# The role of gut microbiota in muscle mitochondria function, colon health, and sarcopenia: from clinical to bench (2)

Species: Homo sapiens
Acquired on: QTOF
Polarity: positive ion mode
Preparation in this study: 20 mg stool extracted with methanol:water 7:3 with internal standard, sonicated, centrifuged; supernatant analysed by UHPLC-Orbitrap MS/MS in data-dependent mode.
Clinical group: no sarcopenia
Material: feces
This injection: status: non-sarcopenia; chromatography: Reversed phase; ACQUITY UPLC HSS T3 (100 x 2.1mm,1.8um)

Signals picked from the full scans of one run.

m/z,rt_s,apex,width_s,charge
561.4,688,3.8e2,5,-
411.4,688,9.3e2,4,-
358.3,689,3.7e2,3,-
541.4,689,2.7e2,4,-
349.3,690,4.0e2,3,-
664.5,691,2.8e2,11,-
165.1,693,1.1e3,5,-
433.3,693,3.2e2,10,-
701.5,694,5.2e2,3,1
679.5,694,4.2e2,3,-
621.4,694,1.4e3,3,1
417.3,695,5.5e2,7,-
599.4,695,5.3e2,4,-
399.3,695,4.7e2,15,-
415.3,696,1.8e3,14,1
418.3,696,8.0e2,5,-
227.1,697,1.0e3,5,-
529.9,697,2.9e2,6,-
185.1,697,6.8e2,4,-
159.0,698,3.4e2,9,-
663.5,699,6.4e2,26,-
501.4,701,2.8e2,4,-
94.0,702,4.1e2,19,-
383.3,702,7.7e2,3,-
457.3,703,5.4e2,12,-
685.4,703,4.0e2,5,-
561.4,703,3.1e2,3,-
501.4,704,3.4e2,3,-
615.5,704,3.2e2,4,-
418.3,704,2.9e2,3,-
531.4,704,2.4e2,2,-
469.3,705,1.7e3,6,1
727.5,705,6.5e2,4,-
429.3,706,1.1e3,3,1
612.2,706,9.1e2,17,-
459.3,707,9.7e2,4,1
431.4,708,2.3e2,4,-
496.4,709,3.4e2,9,-
483.3,709,3.6e2,5,-
664.5,709,3.2e2,5,-
490.4,711,2.7e2,3,-
614.5,716,2.9e2,7,-
94.0,717,4.2e2,12,-
615.5,717,2.7e2,5,-
429.3,718,1.4e3,9,1
535.3,721,1.1e3,4,1
529.9,722,1.3e3,4,-
101.1,722,5.0e2,2,-
570.9,723,6.7e2,5,-
685.4,724,4.3e2,2,-
399.3,724,3.2e2,2,-
80.9,724,1.0e3,3,-
130.2,724,5.1e2,9,-
487.4,724,3.9e2,7,-
229.1,724,3.8e2,6,-
272.0,725,8.5e2,2,-
245.0,725,7.5e2,2,-
631.1,726,3.5e2,2,-
531.0,726,1.4e3,2,-
203.0,726,1.3e3,2,-
485.3,726,4.1e2,5,-
247.0,728,1.5e3,2,-
279.0,728,7.2e2,2,-
503.0,728,6.7e2,2,-
454.3,728,5.1e2,3,-
159.0,728,4.1e2,31,-
436.9,728,5.0e2,9,-
282.0,729,1.0e3,2,-
83.0,729,9.4e2,2,-
481.0,729,8.6e2,2,-
579.0,729,8.4e2,7,-
354.9,729,7.4e2,9,-
557.0,729,8.7e2,2,-
457.3,729,5.9e2,4,-
343.0,729,3.7e2,7,-
159.0,730,1.2e3,11,-
175.0,730,5.6e2,10,-
576.9,730,4.8e2,3,-
200.0,730,3.6e2,2,-
730.9,730,1.1e3,3,-
654.9,730,1.1e3,4,-
276.9,730,1.1e3,6,-
315.0,730,1.0e3,5,-
590.9,730,6.4e2,4,-
103.0,730,5.4e2,9,-
512.9,730,4.5e2,3,-
812.9,730,4.2e2,3,-
592.9,730,3.4e2,2,-
432.9,731,1.5e3,3,-
261.0,731,1.4e3,5,-
418.9,731,7.6e2,4,-
316.0,731,7.2e2,5,-
187.1,731,7.1e2,11,-
434.9,731,4.4e2,4,-
498.0,731,4.1e2,5,-
160.0,731,1.2e3,8,-
199.0,731,7.6e2,9,-
514.9,731,3.9e2,4,-
532.9,731,3.8e2,4,-
356.9,732,7.1e2,9,-
